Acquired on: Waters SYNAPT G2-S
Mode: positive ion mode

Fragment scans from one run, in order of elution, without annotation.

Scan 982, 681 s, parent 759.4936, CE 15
133.086, 21 / 184.072, 100 / 379.216, 23 / 387.231, 24 / 402.916, 34 / 474.816, 22 / 547.360, 47 / 557.332, 22 / 607.370, 22 / 615.066, 25 / 621.983, 25 / 640.168, 28 / 640.418, 31 / 658.080, 34 / 660.904, 34 / 690.585, 25 / 702.831, 26 / 718.457, 25 / 726.462, 27 / 736.424, 21 / 739.458, 25 / 741.873, 24 / 744.468, 38 / 744.681, 30 / 746.862, 39 / 752.463, 24 / 756.452, 21 / 757.615, 33

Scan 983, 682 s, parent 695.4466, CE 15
161.118, 28 / 363.793, 31 / 416.242, 27 / 448.268, 30 / 462.287, 34 / 467.782, 58 / 475.284, 27 / 562.027, 35 / 595.966, 44 / 601.713, 26 / 619.576, 30 / 636.389, 25 / 637.385, 34 / 639.399, 51 / 639.893, 26 / 647.400, 32 / 653.357, 30 / 655.142, 35 / 658.408, 42 / 664.438, 29 / 668.238, 48 / 670.252, 44 / 677.673, 30 / 678.183, 38 / 684.197, 51 / 686.279, 100 / 687.108, 35 / 688.602, 36

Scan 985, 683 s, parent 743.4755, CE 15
89.060, 16 / 159.136, 15 / 278.704, 14 / 446.285, 16 / 499.499, 28 / 505.305, 34 / 559.540, 12 / 593.366, 13 / 666.389, 14 / 667.783, 14 / 683.429, 12 / 685.456, 14 / 691.824, 14 / 701.609, 21 / 707.449, 15 / 709.101, 14 / 709.429, 20 / 712.784, 13 / 716.522, 15 / 718.931, 14 / 720.459, 14 / 721.615, 17 / 724.290, 12 / 725.446, 14 / 728.301, 12 / 736.352, 12 / 738.677, 25 / 743.471, 100

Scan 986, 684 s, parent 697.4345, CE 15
89.059, 12 / 133.086, 8 / 413.236, 9 / 422.267, 10 / 494.079, 9 / 496.557, 9 / 544.319, 10 / 561.363, 10 / 636.179, 8 / 647.377, 9 / 662.400, 11 / 663.852, 19 / 672.587, 15 / 675.991, 15 / 676.399, 9 / 678.745, 13 / 680.423, 10 / 681.435, 8 / 682.769, 11 / 683.935, 10 / 685.243, 11 / 685.444, 10 / 686.435, 8 / 689.756, 9 / 694.252, 9 / 697.438, 100

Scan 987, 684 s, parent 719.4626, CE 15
89.060, 91 / 408.048, 61 / 435.067, 64 / 489.299, 66 / 552.133, 91 / 559.093, 74 / 562.675, 59 / 578.695, 92 / 592.036, 73 / 622.759, 69 / 636.905, 62 / 639.582, 76 / 659.411, 68 / 664.834, 81 / 682.668, 61 / 692.508, 69 / 692.594, 71 / 694.184, 65 / 699.756, 91 / 700.835, 57 / 701.298, 68 / 703.763, 95 / 705.853, 66 / 708.944, 74 / 709.246, 82 / 709.647, 63 / 711.449, 70 / 719.457, 100

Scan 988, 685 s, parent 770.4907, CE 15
133.087, 33 / 325.196, 34 / 518.630, 29 / 542.725, 33 / 553.667, 40 / 577.851, 54 / 604.972, 35 / 613.256, 36 / 667.620, 35 / 685.627, 38 / 689.842, 38 / 738.474, 32 / 743.456, 60 / 743.583, 30 / 743.687, 38 / 747.969, 53 / 748.624, 44 / 749.318, 35 / 751.857, 38 / 758.380, 29 / 759.234, 34 / 760.319, 32 / 760.748, 32 / 762.315, 42 / 762.327, 36 / 770.488, 100

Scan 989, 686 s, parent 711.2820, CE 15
89.061, 27 / 505.591, 26 / 519.312, 26 / 552.599, 27 / 579.861, 29 / 592.868, 24 / 619.580, 24 / 628.788, 23 / 629.154, 23 / 633.886, 30 / 668.931, 30 / 676.544, 28 / 681.432, 25 / 688.786, 25 / 690.928, 26 / 692.562, 31 / 694.240, 25 / 699.443, 42 / 702.411, 34 / 702.870, 27 / 702.881, 64 / 703.636, 24 / 706.421, 24 / 706.769, 36 / 707.326, 24 / 709.449, 28 / 709.772, 24 / 711.279, 100

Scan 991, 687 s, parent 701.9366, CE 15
99.016, 23 / 159.139, 22 / 440.872, 52 / 461.266, 22 / 501.896, 20 / 520.816, 21 / 533.331, 31 / 533.996, 20 / 536.096, 24 / 576.105, 26 / 630.404, 25 / 639.218, 22 / 642.194, 30 / 660.411, 25 / 673.160, 31 / 674.073, 23 / 676.662, 19 / 678.438, 23 / 679.763, 31 / 679.859, 30 / 687.210, 25 / 692.094, 27 / 692.767, 31 / 694.707, 30 / 695.152, 19 / 695.421, 19 / 697.440, 18 / 701.931, 100

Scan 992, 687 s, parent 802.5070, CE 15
402.755, 16 / 422.246, 19 / 437.779, 22 / 493.965, 15 / 495.452, 23 / 612.413, 15 / 643.646, 22 / 654.074, 15 / 694.107, 15 / 702.790, 16 / 708.839, 22 / 709.283, 16 / 730.914, 16 / 733.507, 15 / 742.222, 18 / 747.136, 19 / 767.487, 19 / 772.972, 18 / 775.155, 20 / 781.521, 22 / 785.678, 18 / 788.121, 22 / 788.295, 16 / 790.817, 17 / 791.103, 21 / 797.617, 22 / 799.793, 37 / 802.501, 100

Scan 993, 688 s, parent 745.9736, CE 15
436.265, 79 / 450.039, 43 / 467.776, 48 / 475.304, 42 / 484.048, 38 / 529.165, 74 / 607.578, 55 / 609.626, 41 / 633.416, 53 / 640.747, 44 / 648.601, 40 / 662.401, 70 / 682.002, 39 / 692.423, 58 / 703.926, 39 / 706.938, 65 / 707.130, 41 / 714.845, 54 / 720.954, 47 / 721.796, 100 / 722.176, 50 / 723.782, 70 / 728.264, 41 / 731.439, 39 / 736.298, 72 / 738.062, 42 / 744.456, 55 / 745.983, 89

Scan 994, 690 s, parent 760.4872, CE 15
199.094, 30 / 329.195, 33 / 401.249, 37 / 513.987, 28 / 517.988, 27 / 529.646, 26 / 576.361, 28 / 583.634, 25 / 615.370, 26 / 676.166, 32 / 677.219, 30 / 677.419, 25 / 679.090, 28 / 686.935, 43 / 697.427, 56 / 701.713, 35 / 702.098, 39 / 726.056, 27 / 738.542, 35 / 750.264, 62 / 754.010, 26 / 754.146, 30 / 755.335, 26 / 756.803, 45 / 758.467, 28 / 758.806, 25 / 758.986, 75 / 760.481, 100

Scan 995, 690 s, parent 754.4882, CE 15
297.176, 39 / 385.733, 55 / 403.249, 63 / 478.973, 47 / 529.334, 60 / 537.670, 42 / 537.849, 37 / 541.837, 45 / 575.514, 47 / 588.608, 42 / 681.425, 38 / 691.498, 40 / 701.646, 38 / 718.988, 34 / 723.623, 48 / 726.055, 39 / 733.438, 41 / 734.527, 35 / 737.472, 37 / 741.132, 52 / 743.467, 38 / 743.478, 100 / 744.959, 36 / 747.026, 74 / 747.178, 36 / 752.483, 45 / 752.669, 34 / 752.692, 95

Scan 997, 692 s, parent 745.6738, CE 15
410.196, 24 / 428.258, 40 / 452.667, 48 / 514.969, 27 / 548.526, 29 / 581.847, 23 / 611.125, 34 / 618.705, 24 / 620.599, 28 / 629.388, 25 / 639.381, 30 / 643.616, 29 / 684.768, 45 / 689.089, 52 / 695.926, 38 / 701.441, 30 / 704.416, 28 / 714.641, 25 / 716.427, 33 / 716.942, 29 / 724.304, 27 / 732.063, 26 / 732.276, 37 / 732.469, 43 / 734.861, 37 / 735.065, 44 / 735.811, 35 / 744.067, 100

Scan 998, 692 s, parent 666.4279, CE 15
89.060, 45 / 262.189, 38 / 383.708, 37 / 473.024, 43 / 487.545, 37 / 528.653, 48 / 532.484, 44 / 539.005, 34 / 608.676, 43 / 610.386, 47 / 611.631, 34 / 613.133, 40 / 618.073, 100 / 622.394, 51 / 633.364, 47 / 634.351, 39 / 637.401, 43 / 641.076, 56 / 651.004, 38 / 652.622, 37 / 653.464, 85 / 654.001, 38 / 656.093, 35 / 657.403, 52 / 658.418, 61 / 661.210, 36 / 662.175, 41 / 664.319, 37

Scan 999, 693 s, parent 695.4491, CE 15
359.202, 46 / 417.058, 51 / 417.252, 100 / 422.055, 45 / 461.277, 35 / 491.281, 35 / 501.958, 36 / 522.589, 38 / 541.847, 38 / 571.369, 35 / 586.349, 33 / 588.703, 51 / 659.535, 68 / 666.398, 70 / 669.410, 52 / 670.263, 47 / 670.817, 52 / 671.221, 39 / 674.432, 68 / 675.916, 38 / 678.948, 46 / 679.100, 39 / 679.422, 44 / 688.429, 50 / 689.227, 50 / 693.309, 39 / 693.419, 48 / 695.449, 66

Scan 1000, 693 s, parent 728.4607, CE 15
89.059, 44 / 373.219, 46 / 452.283, 56 / 457.487, 36 / 535.080, 51 / 545.099, 45 / 547.745, 37 / 601.040, 40 / 621.388, 34 / 639.905, 39 / 656.796, 37 / 683.427, 43 / 686.817, 37 / 688.675, 63 / 692.028, 40 / 694.437, 36 / 694.910, 54 / 699.600, 100 / 702.974, 41 / 703.936, 34 / 708.807, 68 / 708.944, 49 / 709.277, 47 / 712.437, 51 / 720.645, 40 / 720.706, 56 / 726.609, 43 / 728.458, 89

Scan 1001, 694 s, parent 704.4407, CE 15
89.099, 37 / 133.089, 41 / 213.111, 48 / 426.255, 39 / 431.267, 43 / 451.289, 42 / 465.285, 46 / 486.298, 56 / 533.829, 44 / 554.338, 43 / 563.328, 42 / 570.341, 46 / 583.507, 67 / 597.183, 52 / 609.134, 41 / 636.392, 39 / 646.448, 42 / 667.077, 46 / 667.407, 45 / 678.414, 61 / 679.610, 53 / 689.421, 60 / 691.239, 42 / 692.024, 100 / 694.188, 51 / 696.528, 41 / 696.611, 45 / 702.190, 39

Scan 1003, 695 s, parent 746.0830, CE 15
89.061, 45 / 219.890, 42 / 380.070, 48 / 431.010, 52 / 456.776, 57 / 513.440, 49 / 534.070, 45 / 536.583, 100 / 544.334, 56 / 625.726, 52 / 648.233, 41 / 671.023, 45 / 677.742, 62 / 687.850, 50 / 689.819, 42 / 690.726, 48 / 690.844, 60 / 702.870, 80 / 705.427, 43 / 706.314, 62 / 722.275, 50 / 725.411, 55 / 738.147, 51 / 738.463, 42 / 740.835, 45 / 743.150, 49 / 743.712, 44 / 744.450, 41

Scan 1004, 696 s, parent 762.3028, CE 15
103.076, 36 / 133.085, 44 / 411.455, 47 / 569.977, 33 / 612.101, 31 / 644.602, 37 / 651.402, 30 / 664.424, 45 / 669.752, 34 / 676.931, 39 / 695.427, 31 / 696.723, 30 / 717.672, 72 / 720.007, 36 / 728.802, 30 / 731.946, 32 / 735.473, 50 / 735.629, 37 / 736.303, 48 / 738.059, 34 / 738.322, 30 / 746.666, 29 / 749.865, 51 / 750.800, 100 / 755.188, 63 / 755.879, 31 / 756.625, 61

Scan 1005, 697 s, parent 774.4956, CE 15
89.061, 47 / 392.752, 45 / 485.944, 47 / 498.968, 53 / 510.831, 47 / 547.587, 52 / 565.353, 43 / 566.692, 71 / 588.608, 49 / 591.363, 43 / 639.397, 42 / 670.666, 46 / 724.206, 71 / 728.816, 85 / 735.839, 67 / 735.965, 97 / 736.289, 85 / 743.880, 44 / 744.455, 64 / 745.801, 100 / 748.912, 47 / 756.220, 68 / 762.119, 50 / 763.262, 49 / 765.643, 64 / 765.655, 47 / 771.983, 65 / 774.492, 81

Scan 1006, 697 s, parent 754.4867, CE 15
89.059, 53 / 316.873, 66 / 453.293, 52 / 468.286, 83 / 489.295, 49 / 537.070, 87 / 537.999, 81 / 585.354, 50 / 596.708, 72 / 675.653, 52 / 702.708, 49 / 706.571, 56 / 708.707, 52 / 714.117, 50 / 716.646, 55 / 719.203, 63 / 720.659, 69 / 726.468, 70 / 726.799, 50 / 728.458, 100 / 732.743, 69 / 733.072, 67 / 734.865, 54 / 738.460, 63 / 741.849, 52 / 744.669, 61 / 748.792, 59 / 752.960, 51

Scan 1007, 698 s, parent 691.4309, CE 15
89.059, 100 / 257.135, 30 / 425.010, 35 / 426.259, 29 / 446.268, 40 / 468.033, 30 / 469.289, 29 / 474.286, 29 / 483.969, 43 / 486.297, 30 / 504.982, 52 / 511.315, 29 / 542.331, 30 / 581.545, 44 / 597.355, 51 / 641.380, 28 / 645.725, 33 / 649.081, 36 / 653.423, 49 / 654.014, 51 / 669.525, 30 / 674.611, 30 / 679.923, 40 / 679.935, 49 / 681.923, 32 / 684.964, 46 / 687.920, 47 / 691.438, 53

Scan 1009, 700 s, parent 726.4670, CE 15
65.098, 20 / 353.709, 19 / 406.740, 22 / 467.572, 21 / 468.276, 17 / 470.789, 18 / 481.801, 20 / 500.959, 21 / 513.986, 16 / 516.308, 17 / 556.008, 15 / 558.345, 18 / 602.694, 17 / 610.869, 29 / 664.167, 18 / 667.482, 15 / 683.730, 22 / 685.438, 86 / 686.438, 45 / 691.443, 15 / 697.598, 19 / 699.611, 18 / 707.445, 19 / 715.020, 23 / 717.418, 28 / 726.468, 100

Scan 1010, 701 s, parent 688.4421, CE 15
89.061, 30 / 147.106, 33 / 431.252, 30 / 503.815, 49 / 513.327, 35 / 515.156, 33 / 516.115, 39 / 523.483, 41 / 526.317, 35 / 529.582, 37 / 548.666, 36 / 555.580, 32 / 561.910, 100 / 562.609, 39 / 562.674, 48 / 592.373, 33 / 605.898, 32 / 614.885, 35 / 615.049, 44 / 622.051, 39 / 624.298, 32 / 625.130, 42 / 625.861, 39 / 639.403, 30 / 641.909, 32 / 658.827, 35 / 661.995, 40 / 688.436, 90

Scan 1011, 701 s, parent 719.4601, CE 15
89.898, 39 / 101.060, 44 / 238.143, 48 / 449.513, 43 / 450.266, 50 / 479.300, 72 / 531.255, 42 / 531.732, 52 / 540.519, 53 / 543.339, 52 / 562.596, 51 / 566.153, 45 / 569.016, 68 / 609.059, 43 / 650.387, 41 / 657.928, 48 / 664.928, 71 / 674.752, 49 / 675.088, 65 / 680.419, 48 / 682.993, 54 / 699.752, 41 / 706.055, 100 / 706.838, 40 / 708.385, 65 / 711.104, 52 / 711.433, 75 / 717.299, 50

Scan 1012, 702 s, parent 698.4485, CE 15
133.091, 48 / 402.243, 49 / 481.789, 43 / 485.198, 39 / 533.750, 81 / 533.987, 54 / 536.819, 44 / 564.077, 62 / 567.032, 57 / 576.866, 56 / 582.060, 46 / 586.611, 41 / 589.531, 45 / 601.372, 42 / 612.360, 41 / 617.679, 52 / 626.795, 48 / 629.410, 51 / 630.721, 67 / 649.393, 53 / 662.252, 41 / 672.160, 44 / 677.532, 52 / 688.642, 100 / 689.256, 52 / 689.935, 72 / 694.199, 67 / 696.926, 41

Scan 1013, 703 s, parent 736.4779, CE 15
89.060, 80 / 314.755, 37 / 391.910, 59 / 449.058, 35 / 467.293, 41 / 476.295, 44 / 505.315, 100 / 522.849, 34 / 529.811, 51 / 551.143, 45 / 574.785, 41 / 581.615, 58 / 608.039, 35 / 650.404, 38 / 657.825, 38 / 666.414, 37 / 681.012, 62 / 691.194, 48 / 696.416, 36 / 700.831, 44 / 703.515, 36 / 704.619, 51 / 706.932, 52 / 721.287, 64 / 725.796, 43 / 727.292, 50 / 734.871, 40 / 736.481, 38

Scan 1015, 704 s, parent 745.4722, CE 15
159.140, 29 / 402.244, 26 / 466.091, 50 / 482.789, 25 / 505.295, 34 / 563.084, 29 / 580.623, 35 / 621.870, 24 / 663.947, 31 / 682.987, 54 / 708.830, 41 / 708.869, 24 / 711.598, 33 / 711.657, 44 / 714.774, 28 / 718.760, 40 / 722.432, 45 / 722.708, 26 / 727.552, 38 / 728.454, 41 / 730.899, 26 / 733.074, 23 / 736.182, 26 / 737.807, 33 / 738.807, 24 / 740.981, 24 / 743.266, 32 / 745.472, 100

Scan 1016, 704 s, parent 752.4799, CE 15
129.092, 46 / 311.201, 46 / 446.283, 34 / 537.506, 36 / 546.135, 44 / 570.609, 34 / 592.573, 58 / 609.544, 47 / 611.369, 52 / 616.685, 33 / 618.112, 38 / 635.391, 34 / 677.420, 37 / 679.160, 33 / 710.288, 47 / 716.230, 33 / 728.933, 55 / 735.555, 37 / 736.124, 37 / 737.074, 42 / 738.630, 40 / 740.876, 35 / 741.132, 42 / 742.776, 36 / 743.617, 37 / 749.682, 62 / 750.480, 42 / 752.470, 100

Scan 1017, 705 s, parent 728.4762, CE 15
186.126, 33 / 315.184, 28 / 387.229, 25 / 445.272, 30 / 447.273, 23 / 524.520, 30 / 567.344, 24 / 598.702, 24 / 602.372, 34 / 625.639, 24 / 630.215, 25 / 644.911, 27 / 667.682, 24 / 686.437, 100 / 687.711, 25 / 689.428, 22 / 701.134, 29 / 704.464, 27 / 707.864, 69 / 714.688, 29 / 714.800, 24 / 714.944, 25 / 717.477, 37 / 717.643, 34 / 718.450, 23 / 719.163, 26 / 719.603, 36 / 721.285, 42

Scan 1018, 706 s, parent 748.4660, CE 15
89.058, 53 / 133.087, 68 / 208.136, 44 / 237.158, 68 / 415.772, 42 / 417.248, 58 / 489.297, 41 / 500.313, 44 / 502.662, 41 / 568.358, 50 / 574.888, 43 / 616.705, 73 / 626.375, 43 / 668.932, 59 / 690.761, 44 / 697.329, 50 / 705.434, 98 / 705.872, 52 / 717.260, 100 / 717.875, 58 / 724.789, 47 / 730.439, 54 / 736.057, 52 / 737.746, 72 / 738.261, 66 / 738.719, 46 / 741.118, 68 / 746.876, 43

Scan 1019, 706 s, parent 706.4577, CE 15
350.217, 43 / 373.228, 63 / 391.910, 48 / 417.239, 65 / 489.212, 45 / 558.600, 46 / 569.358, 41 / 601.386, 45 / 601.534, 78 / 620.470, 44 / 636.634, 43 / 639.975, 87 / 645.977, 46 / 647.723, 67 / 655.247, 57 / 663.442, 46 / 669.125, 45 / 672.898, 100 / 679.645, 47 / 685.841, 48 / 686.422, 82 / 691.445, 62 / 694.424, 48 / 694.723, 47 / 694.764, 49 / 698.756, 63 / 701.691, 54 / 703.037, 42

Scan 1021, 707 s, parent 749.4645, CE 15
210.116, 59 / 409.264, 49 / 441.265, 59 / 485.288, 69 / 589.891, 62 / 626.684, 54 / 639.563, 57 / 655.643, 54 / 691.731, 48 / 692.789, 59 / 696.061, 52 / 701.193, 49 / 704.875, 88 / 717.307, 66 / 717.842, 59 / 724.428, 51 / 726.592, 55 / 728.165, 72 / 728.635, 100 / 735.066, 56 / 735.757, 70 / 737.673, 58 / 737.970, 49 / 740.618, 56 / 740.793, 86 / 741.566, 62 / 747.181, 85 / 749.467, 63

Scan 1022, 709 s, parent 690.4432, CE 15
133.086, 53 / 420.752, 72 / 457.284, 70 / 461.284, 59 / 478.306, 63 / 494.092, 86 / 500.305, 67 / 507.573, 54 / 523.825, 61 / 524.004, 68 / 546.580, 55 / 554.847, 100 / 555.343, 76 / 559.589, 75 / 576.704, 58 / 588.025, 61 / 621.364, 58 / 624.378, 58 / 627.074, 85 / 645.893, 51 / 653.428, 52 / 656.400, 63 / 658.162, 60 / 674.682, 80 / 675.091, 76 / 679.613, 75 / 684.094, 73 / 688.203, 54

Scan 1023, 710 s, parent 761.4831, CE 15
374.720, 46 / 412.937, 24 / 421.849, 36 / 445.275, 23 / 523.314, 49 / 551.794, 24 / 555.354, 33 / 560.679, 51 / 586.766, 36 / 591.376, 37 / 657.659, 28 / 690.806, 32 / 691.607, 24 / 719.475, 30 / 726.053, 42 / 727.469, 33 / 730.041, 29 / 734.436, 32 / 738.771, 45 / 743.841, 31 / 747.090, 23 / 747.104, 33 / 749.865, 43 / 750.257, 38 / 750.487, 38 / 752.972, 40 / 753.930, 24 / 761.480, 100

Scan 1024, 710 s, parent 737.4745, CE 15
187.113, 42 / 445.278, 40 / 453.269, 30 / 453.288, 36 / 468.773, 30 / 483.299, 29 / 513.065, 29 / 518.580, 34 / 522.903, 46 / 537.347, 37 / 570.837, 37 / 586.049, 36 / 611.374, 38 / 663.739, 47 / 666.759, 36 / 682.850, 74 / 689.405, 29 / 694.042, 30 / 698.940, 40 / 714.558, 41 / 715.251, 29 / 722.726, 32 / 726.612, 49 / 726.945, 38 / 727.161, 44 / 728.440, 35 / 728.454, 44 / 737.466, 100

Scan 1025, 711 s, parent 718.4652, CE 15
133.090, 50 / 468.571, 59 / 479.298, 52 / 482.298, 48 / 519.909, 75 / 522.413, 59 / 569.353, 48 / 586.367, 51 / 589.360, 53 / 596.126, 55 / 607.118, 55 / 633.127, 70 / 647.969, 65 / 667.912, 54 / 668.925, 59 / 670.435, 54 / 673.624, 77 / 674.402, 81 / 674.422, 69 / 684.139, 48 / 689.692, 49 / 690.432, 69 / 698.425, 51 / 703.523, 75 / 706.230, 100 / 706.775, 53 / 709.571, 55 / 713.010, 72

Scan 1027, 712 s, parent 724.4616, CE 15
89.060, 64 / 373.232, 48 / 432.270, 46 / 468.292, 82 / 562.714, 58 / 568.668, 59 / 575.683, 56 / 576.491, 50 / 583.795, 74 / 587.385, 64 / 595.359, 47 / 615.201, 48 / 624.853, 62 / 634.916, 64 / 643.651, 58 / 654.782, 68 / 654.915, 59 / 677.661, 71 / 679.741, 79 / 687.431, 48 / 694.896, 49 / 699.169, 63 / 706.261, 48 / 711.670, 80 / 713.776, 100 / 716.809, 66 / 716.932, 51 / 724.460, 72

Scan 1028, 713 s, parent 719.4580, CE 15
421.254, 100 / 460.949, 41 / 462.885, 33 / 467.789, 56 / 498.564, 34 / 514.822, 33 / 522.124, 63 / 522.340, 35 / 523.069, 35 / 528.942, 65 / 544.829, 32 / 552.097, 45 / 563.352, 32 / 596.863, 43 / 602.374, 35 / 605.491, 35 / 629.864, 33 / 661.683, 55 / 680.209, 41 / 689.425, 67 / 698.227, 35 / 698.870, 33 / 704.929, 59 / 705.694, 31 / 706.469, 44 / 707.095, 41 / 712.564, 40 / 714.014, 59

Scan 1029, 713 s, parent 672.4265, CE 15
208.135, 51 / 289.182, 40 / 417.234, 41 / 430.271, 53 / 449.111, 40 / 449.934, 42 / 453.465, 65 / 490.314, 41 / 568.871, 55 / 571.857, 44 / 572.753, 63 / 577.697, 66 / 578.014, 47 / 588.571, 54 / 591.384, 49 / 593.377, 51 / 594.628, 44 / 603.506, 46 / 608.886, 51 / 621.386, 54 / 650.908, 44 / 658.830, 54 / 660.906, 100 / 661.681, 56 / 661.738, 58 / 661.814, 44 / 667.083, 47 / 672.435, 45

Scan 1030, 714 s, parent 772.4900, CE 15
153.898, 80 / 448.266, 56 / 467.271, 48 / 470.910, 44 / 472.792, 44 / 479.542, 80 / 480.036, 46 / 498.961, 64 / 503.815, 44 / 573.364, 44 / 578.731, 57 / 643.613, 71 / 647.339, 43 / 648.195, 50 / 654.649, 58 / 684.771, 100 / 704.928, 58 / 737.866, 46 / 746.903, 58 / 747.454, 47 / 754.212, 51 / 758.938, 75 / 760.982, 57 / 761.272, 52 / 763.294, 92 / 763.618, 47 / 765.865, 82 / 770.977, 50

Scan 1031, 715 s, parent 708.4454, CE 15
203.167, 10 / 286.155, 9 / 367.895, 15 / 455.295, 13 / 488.287, 10 / 501.800, 9 / 518.311, 16 / 530.580, 21 / 541.352, 14 / 554.499, 12 / 569.548, 10 / 583.998, 10 / 597.380, 9 / 606.384, 11 / 613.890, 12 / 635.736, 9 / 643.716, 20 / 657.235, 10 / 663.417, 10 / 665.674, 16 / 671.289, 12 / 692.850, 9 / 694.430, 10 / 698.786, 10 / 699.155, 10 / 700.103, 10 / 700.295, 21 / 708.447, 100

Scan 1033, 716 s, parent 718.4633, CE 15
177.112, 60 / 380.220, 45 / 449.947, 49 / 475.283, 46 / 494.304, 40 / 522.754, 40 / 585.859, 43 / 596.057, 46 / 621.716, 43 / 629.974, 77 / 656.691, 82 / 661.757, 49 / 665.752, 81 / 667.420, 50 / 668.413, 44 / 675.531, 44 / 676.427, 41 / 682.887, 43 / 687.805, 44 / 693.013, 63 / 694.447, 40 / 695.599, 83 / 698.441, 55 / 706.303, 47 / 708.920, 57 / 711.089, 55 / 716.161, 79 / 718.456, 100

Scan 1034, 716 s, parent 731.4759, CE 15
487.282, 93 / 503.831, 61 / 547.340, 64 / 554.147, 58 / 577.356, 56 / 596.687, 59 / 619.047, 59 / 621.143, 61 / 637.393, 56 / 653.229, 76 / 654.084, 55 / 654.410, 59 / 657.392, 97 / 664.398, 77 / 681.145, 58 / 688.174, 74 / 700.536, 56 / 703.630, 76 / 705.822, 57 / 715.727, 83 / 717.849, 96 / 718.654, 64 / 719.803, 63 / 723.466, 64 / 723.619, 79 / 726.113, 100 / 727.462, 61 / 728.967, 59

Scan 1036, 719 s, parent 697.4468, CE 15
311.200, 37 / 457.527, 56 / 468.291, 46 / 468.797, 38 / 471.299, 38 / 490.556, 46 / 538.871, 47 / 579.134, 80 / 588.352, 56 / 607.359, 39 / 620.394, 46 / 621.897, 67 / 629.813, 38 / 644.403, 41 / 647.396, 57 / 650.612, 59 / 656.399, 43 / 659.932, 39 / 667.430, 73 / 672.076, 52 / 674.443, 39 / 674.765, 40 / 685.229, 63 / 686.413, 100 / 688.423, 45 / 691.597, 66 / 695.432, 42 / 695.930, 38

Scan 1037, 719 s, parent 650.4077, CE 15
394.248, 24 / 410.264, 33 / 438.763, 25 / 460.283, 27 / 478.971, 27 / 479.852, 33 / 495.286, 45 / 516.894, 40 / 525.335, 29 / 529.640, 46 / 567.542, 52 / 569.368, 31 / 574.669, 34 / 577.026, 27 / 579.885, 25 / 585.370, 24 / 587.855, 31 / 591.374, 23 / 592.857, 34 / 612.382, 39 / 614.035, 30 / 620.384, 22 / 620.394, 23 / 621.591, 22 / 623.969, 31 / 627.182, 26 / 644.685, 28 / 650.407, 100

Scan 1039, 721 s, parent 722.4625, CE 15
483.292, 100 / 563.537, 81 / 565.742, 80 / 569.013, 55 / 579.807, 79 / 595.962, 82 / 605.456, 85 / 613.345, 65 / 636.596, 61 / 652.769, 69 / 657.408, 91 / 673.157, 65 / 683.664, 66 / 684.420, 79 / 687.615, 78 / 694.585, 60 / 700.040, 64 / 707.294, 59 / 711.442, 83 / 712.059, 67 / 713.578, 56 / 713.937, 79 / 713.954, 68 / 714.494, 63 / 715.415, 90 / 716.693, 60 / 720.445, 58 / 722.467, 72

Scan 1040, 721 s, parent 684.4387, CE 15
177.111, 54 / 397.894, 52 / 423.261, 65 / 424.781, 73 / 455.781, 100 / 484.724, 48 / 489.305, 91 / 539.328, 66 / 548.326, 72 / 553.347, 73 / 558.836, 58 / 567.022, 66 / 568.329, 70 / 588.572, 77 / 591.378, 53 / 607.382, 53 / 608.787, 74 / 624.063, 63 / 626.390, 52 / 641.386, 55 / 644.256, 79 / 650.071, 84 / 654.904, 89 / 660.072, 75 / 670.151, 70 / 670.438, 55 / 675.926, 69 / 682.894, 65

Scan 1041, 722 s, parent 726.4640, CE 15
89.058, 89 / 257.135, 62 / 278.765, 59 / 420.211, 51 / 422.683, 69 / 436.250, 52 / 446.934, 56 / 483.783, 62 / 499.566, 51 / 520.311, 61 / 531.333, 54 / 534.335, 53 / 583.005, 66 / 637.130, 48 / 641.730, 84 / 646.978, 94 / 680.619, 59 / 690.438, 100 / 692.099, 57 / 694.772, 54 / 695.282, 71 / 697.360, 48 / 711.291, 83 / 713.940, 64 / 715.059, 55 / 715.950, 77 / 719.773, 51 / 724.446, 60

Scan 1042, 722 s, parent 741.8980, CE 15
89.060, 45 / 377.220, 44 / 432.355, 43 / 465.277, 60 / 518.652, 41 / 527.140, 66 / 538.395, 68 / 541.192, 56 / 606.736, 43 / 625.406, 60 / 625.713, 42 / 636.193, 100 / 639.427, 65 / 659.410, 45 / 677.239, 69 / 691.417, 46 / 695.415, 39 / 702.708, 48 / 707.803, 48 / 713.922, 47 / 716.096, 42 / 717.319, 62 / 723.282, 51 / 723.657, 61 / 728.787, 48 / 729.455, 52 / 733.147, 45 / 734.042, 45

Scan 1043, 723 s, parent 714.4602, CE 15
89.059, 35 / 433.263, 38 / 451.927, 42 / 493.124, 55 / 516.804, 47 / 520.323, 35 / 523.566, 86 / 537.337, 39 / 537.995, 38 / 549.342, 61 / 608.864, 41 / 614.608, 41 / 617.875, 47 / 643.094, 43 / 643.568, 80 / 643.618, 39 / 651.395, 36 / 654.397, 42 / 655.131, 47 / 661.405, 69 / 689.267, 67 / 702.435, 46 / 702.461, 40 / 705.155, 74 / 706.029, 47 / 707.195, 46 / 708.455, 37 / 714.459, 100
